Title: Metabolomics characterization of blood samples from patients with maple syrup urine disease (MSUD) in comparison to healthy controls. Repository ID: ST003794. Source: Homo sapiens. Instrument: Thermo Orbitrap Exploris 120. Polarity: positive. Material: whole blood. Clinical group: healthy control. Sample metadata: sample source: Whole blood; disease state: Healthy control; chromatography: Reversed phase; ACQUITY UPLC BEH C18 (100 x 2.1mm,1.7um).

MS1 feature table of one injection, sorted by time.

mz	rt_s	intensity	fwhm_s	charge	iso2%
373.2948	118	2.0e5	4	-	-
515.1363	118	2.0e5	5	-	-
387.2139	118	1.7e5	10	-	-
382.2588	118	1.5e5	11	-	-
562.8348	119	6.6e5	9	-	-
255.5823	119	4.9e5	6	-	-
413.2875	119	3.4e5	4	-	-
842.5912	119	1.9e5	2	-	-
650.4398	119	1.6e5	7	-	-
391.3056	119	1.4e5	2	-	-
342.2640	119	1.3e5	10	-	-
360.2239	119	1.1e5	4	-	-
377.2681	119	1.0e5	9	-	-
788.5442	119	3.4e5	12	-	-
385.3465	119	2.8e5	8	-	-
541.8296	119	2.8e5	7	-	-
376.2482	119	1.7e5	7	-	-
809.5725	119	4.6e5	15	-	-
191.1430	119	3.4e5	4	-	-
834.5854	119	3.0e5	15	-	-
407.2194	119	2.9e5	8	-	-
582.8324	119	2.9e5	9	-	-
518.3239	119	2.7e5	5	1	-
512.4675	119	2.6e5	2	-	-
381.2589	119	2.2e5	4	-	-
403.2448	119	1.7e5	5	-	-
378.2123	119	1.6e5	6	-	-
321.2424	119	1.2e5	10	-	-
380.2795	120	5.7e5	8	-	-
351.2529	120	5.2e5	10	1	-
301.2162	120	4.1e5	12	-	-
312.1594	120	4.1e5	4	-	-
325.2373	120	3.8e5	5	-	-
373.1776	120	3.3e5	6	-	-
352.2482	120	3.1e5	7	-	-
388.3057	120	2.7e5	12	-	-
375.1933	120	2.2e5	6	-	-
404.2794	120	2.1e5	7	-	-
386.2901	120	7.0e5	8	1	-
356.2796	120	2.9e5	10	-	-
